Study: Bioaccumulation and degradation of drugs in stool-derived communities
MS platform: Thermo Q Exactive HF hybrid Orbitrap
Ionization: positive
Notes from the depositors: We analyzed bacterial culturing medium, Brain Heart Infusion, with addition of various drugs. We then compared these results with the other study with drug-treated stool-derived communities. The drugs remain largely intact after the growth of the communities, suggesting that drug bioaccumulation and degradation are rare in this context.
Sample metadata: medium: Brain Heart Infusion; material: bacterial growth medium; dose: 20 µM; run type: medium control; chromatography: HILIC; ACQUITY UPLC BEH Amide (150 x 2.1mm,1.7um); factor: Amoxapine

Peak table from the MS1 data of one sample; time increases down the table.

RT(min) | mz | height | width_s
0.40 | 174.9533 | 8.6e5 | 2
0.40 | 239.1278 | 6.1e5 | 3
0.40 | 165.1387 | 4.9e5 | 3
0.40 | 557.1703 | 4.7e5 | 2
0.40 | 304.2020 | 4.2e5 | 2
0.40 | 224.1493 | 3.5e5 | 2
0.40 | 163.0754 | 3.4e5 | 2
0.40 | 431.2091 | 4.6e6 | 2
0.40 | 211.0866 | 4.4e6 | 2
0.40 | 331.2844 | 3.4e6 | 2
0.40 | 172.9564 | 2.7e6 | 2
0.40 | 234.1321 | 2.6e6 | 2
0.40 | 426.2303 | 1.6e6 | 2
0.40 | 472.2358 | 1.6e6 | 2
0.40 | 250.1647 | 1.5e6 | 2
0.40 | 369.2458 | 1.3e6 | 2
0.40 | 135.0918 | 1.3e6 | 2
0.40 | 188.0005 | 1.1e6 | 2
0.40 | 313.2737 | 8.6e5 | 2
0.40 | 151.1229 | 8.3e5 | 2
0.40 | 147.1128 | 8.2e5 | 5
0.40 | 175.1190 | 8.0e5 | 9
0.40 | 178.1226 | 7.0e5 | 2
0.40 | 376.3421 | 6.4e5 | 2
0.40 | 213.9830 | 6.0e5 | 2
0.40 | 228.0074 | 5.7e5 | 7
0.40 | 199.9753 | 5.5e5 | 2
0.40 | 529.1388 | 4.5e5 | 2
0.40 | 474.2362 | 4.3e5 | 2
0.41 | 572.1606 | 4.0e6 | 2
0.41 | 531.1340 | 3.8e6 | 2
0.41 | 355.2842 | 3.8e6 | 2
0.41 | 222.1852 | 3.2e6 | 3
0.41 | 345.2636 | 3.0e6 | 2
0.41 | 373.2948 | 2.9e6 | 2
0.41 | 348.3109 | 1.2e6 | 2
0.41 | 401.2401 | 8.1e5 | 1
0.41 | 139.9987 | 4.6e5 | 7
0.41 | 570.1648 | 4.2e5 | 2
0.42 | 149.1173 | 2.5e6 | 1
0.42 | 311.1853 | 2.1e6 | 2
0.42 | 281.1383 | 2.1e6 | 2
0.42 | 91.0546 | 1.3e6 | 2
0.42 | 229.1336 | 1.3e6 | 2
0.42 | 73.0653 | 1.2e6 | 1
0.42 | 226.0120 | 1.2e6 | 6
0.42 | 135.0805 | 1.2e6 | 2
0.42 | 473.2650 | 1.1e6 | 2
0.42 | 150.0914 | 8.7e5 | 3
0.42 | 306.2176 | 8.0e5 | 2
0.42 | 262.0744 | 7.0e5 | 2
0.42 | 186.1489 | 6.1e5 | 2
0.42 | 228.1959 | 5.9e5 | 3
0.42 | 138.0914 | 2.9e6 | 2
0.42 | 224.0117 | 2.7e6 | 5
0.42 | 170.1176 | 2.0e6 | 2
0.42 | 151.0754 | 1.8e6 | 1
0.42 | 169.9773 | 1.4e6 | 6
0.42 | 218.1175 | 1.3e6 | 2
0.42 | 146.0601 | 1.2e6 | 1
0.42 | 112.0182 | 1.2e6 | 6
0.42 | 267.1704 | 1.1e6 | 2
0.42 | 242.2842 | 1.1e6 | 1
0.42 | 251.1853 | 1.0e6 | 1
0.42 | 209.1649 | 9.1e5 | 2
0.42 | 116.1072 | 8.6e5 | 2
0.42 | 164.1070 | 8.3e5 | 3
0.42 | 236.1283 | 8.2e5 | 2
0.42 | 315.1915 | 8.0e5 | 1
0.42 | 343.2230 | 7.9e5 | 2
0.42 | 133.0649 | 7.6e5 | 1
0.42 | 174.0914 | 6.9e5 | 1
0.42 | 240.1231 | 6.5e5 | 2
0.42 | 205.0172 | 6.3e5 | 2
0.42 | 148.0757 | 6.3e5 | 2
0.42 | 198.1126 | 6.3e5 | 3
0.42 | 242.1387 | 6.1e5 | 3
0.42 | 183.1016 | 6.0e5 | 3
0.42 | 243.1494 | 5.8e5 | 1
0.42 | 95.0858 | 5.5e5 | 3
0.42 | 115.0756 | 5.5e5 | 2
0.42 | 109.5218 | 5.3e5 | 2
0.42 | 206.0812 | 5.0e5 | 3
0.42 | 308.1968 | 4.7e5 | 1
0.42 | 222.1126 | 4.4e5 | 3
0.42 | 194.0812 | 4.2e5 | 3
0.42 | 162.0914 | 4.1e5 | 2
0.42 | 252.1231 | 4.0e5 | 3
0.42 | 128.1071 | 3.7e5 | 5
0.42 | 169.0859 | 3.5e5 | 2
0.42 | 185.0921 | 3.4e5 | 9
0.43 | 181.1335 | 4.0e6 | 1
0.43 | 213.1597 | 3.9e6 | 2
0.43 | 200.9958 | 3.8e6 | 12
0.43 | 227.1754 | 3.8e6 | 1
0.43 | 116.1436 | 3.3e6 | 2
0.43 | 430.2007 | 3.1e6 | 2
0.43 | 326.9201 | 3.1e6 | 2
0.43 | 207.1856 | 3.0e6 | 1
0.43 | 111.0205 | 2.8e6 | 6
0.43 | 359.8188 | 2.7e6 | 2
0.43 | 135.1017 | 2.7e6 | 2
0.43 | 393.1219 | 2.4e6 | 2
0.43 | 422.3474 | 2.2e6 | 1
0.43 | 207.1128 | 2.2e6 | 2
0.43 | 179.1543 | 2.1e6 | 1
0.43 | 223.9884 | 2.1e6 | 13
0.43 | 354.1113 | 2.1e6 | 2
0.43 | 274.2740 | 2.0e6 | 1
0.43 | 368.1267 | 1.9e6 | 1
0.43 | 193.1336 | 1.9e6 | 2
0.43 | 110.5221 | 1.9e6 | 4
0.43 | 433.8193 | 1.8e6 | 2
0.43 | 120.0446 | 1.8e6 | 4
0.43 | 138.0550 | 1.8e6 | 7
0.43 | 166.0975 | 1.7e6 | 2
0.43 | 179.1179 | 1.7e6 | 2
0.43 | 184.1332 | 1.7e6 | 2
0.43 | 356.2543 | 1.6e6 | 2
0.43 | 95.0607 | 1.5e6 | 2
0.43 | 405.8242 | 1.5e6 | 2
0.43 | 241.1698 | 1.5e6 | 1
0.43 | 194.1176 | 1.5e6 | 2
0.43 | 130.1592 | 1.5e6 | 1
0.43 | 227.1543 | 1.4e6 | 1
0.43 | 195.1492 | 1.4e6 | 1
0.43 | 196.1333 | 1.4e6 | 2
0.43 | 342.1816 | 1.4e6 | 2
0.43 | 140.0706 | 1.4e6 | 2
0.43 | 253.1548 | 1.4e6 | 2
0.43 | 219.1128 | 1.3e6 | 1
0.43 | 209.1285 | 1.3e6 | 10
0.43 | 183.1492 | 1.3e6 | 2
0.43 | 230.1176 | 1.3e6 | 1
0.43 | 305.2183 | 1.2e6 | 1
0.43 | 354.2386 | 1.2e6 | 2
0.43 | 196.0969 | 1.2e6 | 5
0.43 | 166.1227 | 1.1e6 | 2
0.43 | 241.0970 | 1.1e6 | 1
0.43 | 223.1441 | 1.1e6 | 2
0.43 | 332.9111 | 1.1e6 | 2
0.43 | 350.0999 | 1.1e6 | 2
0.43 | 122.0716 | 1.1e6 | 3
0.43 | 97.0651 | 1.0e6 | 2
0.43 | 256.1592 | 1.0e6 | 2
0.43 | 327.9181 | 1.0e6 | 4
0.43 | 219.1744 | 1.0e6 | 2
0.43 | 208.0969 | 1.0e6 | 2
0.43 | 65.0061 | 9.8e5 | 2
0.43 | 450.3792 | 9.8e5 | 1
0.43 | 246.8624 | 9.7e5 | 2
0.43 | 190.0861 | 9.5e5 | 2
0.43 | 182.9756 | 9.0e5 | 7
0.43 | 311.0689 | 9.0e5 | 2
0.43 | 88.0761 | 9.0e5 | 6
0.43 | 317.2074 | 8.9e5 | 2
0.43 | 215.1177 | 8.8e5 | 1
0.43 | 122.0602 | 8.5e5 | 2
0.43 | 224.1281 | 8.5e5 | 2
0.43 | 505.7494 | 8.4e5 | 2
0.43 | 212.1415 | 8.3e5 | 2
0.43 | 148.0604 | 8.2e5 | 8
0.43 | 318.7921 | 7.4e5 | 2
0.43 | 191.1178 | 7.4e5 | 2
0.43 | 201.1022 | 7.3e5 | 2
0.43 | 336.2015 | 7.1e5 | 2
0.43 | 407.8248 | 6.9e5 | 2
0.43 | 233.1285 | 6.9e5 | 2
0.43 | 99.5126 | 6.4e5 | 3
0.43 | 208.1333 | 6.2e5 | 2
0.43 | 252.1707 | 6.2e5 | 2
0.43 | 160.0969 | 6.2e5 | 2
0.43 | 340.1658 | 6.1e5 | 1
0.43 | 221.1284 | 6.1e5 | 2
0.43 | 290.1594 | 6.1e5 | 2
0.43 | 83.0608 | 6.0e5 | 9
0.43 | 361.0846 | 6.0e5 | 2
0.43 | 278.1598 | 5.9e5 | 1
0.43 | 259.1441 | 5.8e5 | 1
0.43 | 205.0972 | 5.6e5 | 2
0.43 | 246.1127 | 5.2e5 | 3
0.43 | 235.1077 | 5.2e5 | 2
0.43 | 251.1391 | 4.9e5 | 3
0.43 | 204.1020 | 4.7e5 | 2
0.43 | 181.9931 | 4.7e5 | 7
0.43 | 176.0706 | 4.7e5 | 2
0.43 | 172.1333 | 4.5e5 | 3
0.43 | 196.0481 | 4.5e5 | 2
0.43 | 107.5175 | 4.5e5 | 2
0.43 | 161.0710 | 4.3e5 | 7
0.43 | 250.1551 | 4.3e5 | 2
0.43 | 218.1023 | 4.1e5 | 3
0.43 | 206.1176 | 3.7e5 | 4
0.43 | 170.0635 | 3.5e5 | 6
0.44 | 231.1128 | 3.6e6 | 2
0.44 | 210.1125 | 2.8e6 | 5
0.44 | 178.0863 | 2.1e6 | 2
0.44 | 285.8935 | 1.8e6 | 3
0.44 | 158.0812 | 1.6e6 | 4
0.44 | 261.1599 | 1.6e6 | 2
0.44 | 168.1019 | 1.4e6 | 7
0.44 | 453.3073 | 1.4e6 | 2
0.44 | 182.1176 | 1.1e6 | 4
0.44 | 301.2121 | 1.1e6 | 2
0.44 | 136.0758 | 1.1e6 | 3
0.44 | 532.0105 | 9.2e5 | 1
0.44 | 247.1440 | 8.8e5 | 2
0.44 | 173.0921 | 8.8e5 | 2
0.44 | 307.8993 | 7.7e5 | 2
0.44 | 177.1021 | 7.3e5 | 3
0.44 | 303.9043 | 7.0e5 | 2
0.44 | 364.7978 | 6.9e5 | 2
0.44 | 169.1336 | 6.3e5 | 2
0.44 | 169.0609 | 6.2e5 | 2
0.44 | 124.0394 | 6.1e5 | 3
0.44 | 175.0865 | 5.6e5 | 3
0.44 | 234.1124 | 5.4e5 | 2
0.44 | 384.2128 | 5.3e5 | 2
0.44 | 343.0582 | 4.9e5 | 1
0.44 | 464.7229 | 4.8e5 | 2
0.44 | 200.1282 | 4.6e5 | 3
0.44 | 179.0816 | 4.4e5 | 3
0.44 | 249.1234 | 4.0e5 | 2
0.44 | 94.0654 | 3.6e5 | 2
0.44 | 79.0217 | 4.0e6 | 4
0.44 | 183.1128 | 3.3e6 | 4
0.44 | 386.0799 | 3.1e6 | 3
0.44 | 146.0812 | 9.1e5 | 2
0.44 | 427.1064 | 8.0e5 | 3
0.44 | 311.1964 | 7.8e5 | 3
0.44 | 61.2815 | 7.2e5 | 2
0.44 | 170.0812 | 7.0e5 | 7
0.44 | 186.1125 | 6.9e5 | 4
0.44 | 384.0641 | 6.8e5 | 2
0.44 | 126.0550 | 5.3e5 | 6
0.44 | 163.0866 | 5.3e5 | 4
0.44 | 61.2825 | 4.9e5 | 2
0.44 | 107.0329 | 4.8e5 | 4
0.44 | 267.1107 | 4.7e5 | 3
0.44 | 169.0059 | 3.3e5 | 3
0.45 | 370.0519 | 2.1e6 | 3
0.45 | 300.1707 | 1.0e6 | 2
0.45 | 192.1131 | 8.8e5 | 7
0.45 | 160.0757 | 8.2e5 | 3
0.45 | 306.1213 | 7.0e5 | 2
0.45 | 107.0528 | 6.9e5 | 2
0.45 | 91.0216 | 6.1e5 | 2
0.45 | 202.1227 | 5.9e5 | 14
0.45 | 127.0867 | 5.5e5 | 3
0.45 | 150.0584 | 5.1e5 | 13
0.45 | 515.9824 | 4.3e5 | 3
0.45 | 130.0654 | 4.2e5 | 2
0.45 | 226.1549 | 3.7e5 | 3
0.45 | 105.9542 | 3.6e5 | 6
0.45 | 133.0761 | 1.6e6 | 2
0.45 | 108.0810 | 1.4e6 | 2
0.45 | 201.9910 | 8.9e5 | 7
0.45 | 410.1710 | 3.8e5 | 3
0.45 | 187.1077 | 3.6e5 | 2
0.46 | 114.0916 | 4.6e6 | 5
0.46 | 122.0966 | 4.4e6 | 3
0.46 | 90.0553 | 2.8e6 | 60
0.46 | 220.1444 | 2.7e6 | 3
0.46 | 188.0930 | 2.5e6 | 3
0.46 | 124.0758 | 1.9e6 | 3
0.46 | 151.0866 | 1.8e6 | 8
0.46 | 379.1064 | 1.2e6 | 4
0.46 | 140.1070 | 8.8e5 | 3
0.46 | 384.1471 | 6.6e5 | 2
0.46 | 268.0506 | 6.5e5 | 2
0.46 | 318.8866 | 5.5e5 | 4
0.46 | 286.1549 | 5.1e5 | 3
0.46 | 336.0844 | 4.8e5 | 4
0.46 | 215.1390 | 4.7e5 | 8
0.46 | 100.1124 | 4.6e5 | 7
0.46 | 680.4800 | 4.5e5 | 6
0.46 | 155.1179 | 4.5e5 | 3
0.47 | 162.0662 | 4.1e6 | 6
0.47 | 128.0707 | 2.3e6 | 9
0.47 | 385.9256 | 2.2e6 | 4
0.47 | 192.1019 | 8.8e5 | 9
0.47 | 198.1239 | 7.2e5 | 7
0.47 | 367.1064 | 4.6e5 | 6
0.47 | 64.0163 | 4.5e5 | 4
0.47 | 360.0230 | 4.2e5 | 2
0.47 | 182.1289 | 3.7e5 | 6
0.47 | 383.9303 | 3.7e5 | 4
0.47 | 212.1006 | 3.5e5 | 3
0.47 | 281.0220 | 3.2e6 | 5
0.47 | 239.9954 | 2.9e6 | 5
0.47 | 233.1033 | 1.4e6 | 6
0.47 | 61.0402 | 1.2e6 | 8
0.47 | 130.0864 | 1.1e6 | 9
0.47 | 104.0709 | 6.0e5 | 13
0.47 | 379.9626 | 4.7e5 | 2
0.47 | 147.0917 | 4.6e5 | 2
0.47 | 427.0621 | 4.6e5 | 5
0.47 | 384.3473 | 4.6e5 | 7
0.48 | 255.0764 | 2.2e6 | 2
0.48 | 201.1234 | 9.7e5 | 2
0.48 | 338.3417 | 4.5e5 | 6
0.48 | 258.0061 | 3.5e5 | 4
0.49 | 315.1914 | 1.0e6 | 2
0.49 | 228.1231 | 9.1e5 | 4
0.49 | 230.1750 | 6.4e5 | 2
0.49 | 239.0113 | 4.5e5 | 4
0.49 | 70.0656 | 3.7e5 | 7
0.49 | 354.2387 | 9.4e5 | 3
0.49 | 327.1914 | 8.1e5 | 3
0.50 | 197.0008 | 4.7e6 | 3
0.50 | 301.1756 | 1.2e6 | 3
0.50 | 199.0010 | 1.1e6 | 2
0.50 | 297.0532 | 7.9e5 | 6
0.50 | 216.1595 | 6.7e5 | 2
0.50 | 214.1070 | 6.1e5 | 5
0.50 | 342.9310 | 5.1e5 | 2
0.50 | 442.9835 | 4.7e5 | 4
0.50 | 301.9044 | 4.2e5 | 2
0.50 | 218.1540 | 3.7e5 | 6
0.51 | 197.1730 | 2.6e6 | 86
0.51 | 155.9742 | 2.2e6 | 2
0.51 | 340.2231 | 1.2e6 | 2
0.51 | 215.0849 | 1.2e6 | 7
0.51 | 303.0426 | 1.1e6 | 3
0.51 | 173.9849 | 6.6e5 | 2
0.51 | 407.9463 | 6.4e5 | 3
0.51 | 264.1595 | 6.4e5 | 2
0.51 | 156.0655 | 5.6e5 | 6
0.51 | 458.1374 | 3.9e5 | 3
0.51 | 183.9841 | 3.4e5 | 4
0.51 | 262.1074 | 3.4e5 | 2
0.51 | 214.1437 | 3.3e5 | 3
0.51 | 349.1757 | 3.3e5 | 2
0.51 | 199.1886 | 1.1e6 | 15
0.52 | 164.0706 | 2.6e6 | 7
0.52 | 158.1176 | 9.5e5 | 9
0.52 | 163.0695 | 4.0e5 | 5
0.52 | 207.1242 | 4.0e5 | 6
0.53 | 309.0869 | 4.6e6 | 2
0.53 | 60.0449 | 4.5e6 | 6
0.53 | 124.0871 | 3.6e6 | 6
0.53 | 155.0815 | 2.1e6 | 4
0.53 | 144.1019 | 2.0e6 | 5
0.53 | 271.2016 | 1.9e6 | 3
0.53 | 121.0762 | 1.8e6 | 5
0.53 | 111.0205 | 1.6e6 | 4
0.53 | 120.0809 | 1.3e6 | 11
0.53 | 166.0974 | 1.2e6 | 3
0.53 | 326.2074 | 7.1e5 | 2
0.53 | 180.1132 | 6.1e5 | 4
0.53 | 373.9620 | 5.4e5 | 2
0.53 | 287.1600 | 5.3e5 | 4
0.53 | 226.1073 | 5.1e5 | 4
0.53 | 156.1383 | 4.1e5 | 2
0.53 | 444.2163 | 3.6e5 | 2
0.53 | 257.1859 | 4.3e6 | 3
0.53 | 356.2544 | 3.8e6 | 3
0.53 | 326.0797 | 2.4e6 | 6
0.53 | 231.1166 | 2.4e6 | 6
0.53 | 188.1281 | 2.1e6 | 3
0.53 | 236.1281 | 1.8e6 | 3
0.53 | 188.0740 | 1.5e6 | 6
0.53 | 172.0967 | 1.3e6 | 5
0.53 | 239.1390 | 1.3e6 | 3
0.53 | 398.2285 | 1.2e6 | 3
0.53 | 98.0603 | 1.1e6 | 4
0.53 | 110.5220 | 9.7e5 | 6
0.53 | 291.1702 | 9.0e5 | 3
0.53 | 211.1077 | 8.4e5 | 5
0.53 | 390.2386 | 8.2e5 | 2
0.53 | 299.1601 | 7.9e5 | 3
0.53 | 300.1343 | 7.9e5 | 3
0.53 | 212.1280 | 7.7e5 | 3
0.53 | 303.0094 | 5.7e5 | 2
0.53 | 265.1547 | 5.5e5 | 2
0.53 | 289.1756 | 5.1e5 | 3
0.53 | 269.1495 | 4.1e5 | 7
0.54 | 169.0972 | 3.4e6 | 2
0.54 | 285.1439 | 2.2e6 | 3
0.54 | 185.1284 | 1.9e6 | 5
0.54 | 116.0708 | 1.8e6 | 16
0.54 | 230.1389 | 1.6e6 | 4
0.54 | 112.0759 | 1.6e6 | 4
0.54 | 452.1827 | 1.4e6 | 2
0.54 | 310.0484 | 1.4e6 | 1
0.54 | 275.1389 | 1.3e6 | 3
0.54 | 312.0641 | 1.1e6 | 2
0.54 | 171.1128 | 1.1e6 | 2
0.54 | 342.2389 | 1.0e6 | 3
0.54 | 343.2227 | 8.6e5 | 2
0.54 | 279.1702 | 8.6e5 | 2
0.54 | 225.1234 | 7.9e5 | 4
0.54 | 143.0896 | 7.6e5 | 7
0.54 | 324.1916 | 6.9e5 | 3
0.54 | 267.1339 | 6.7e5 | 3
0.54 | 475.2583 | 5.7e5 | 2
0.54 | 273.1443 | 5.7e5 | 3
0.54 | 237.1233 | 5.1e5 | 9
0.54 | 223.1077 | 4.6e5 | 3
0.54 | 305.1861 | 4.5e5 | 3
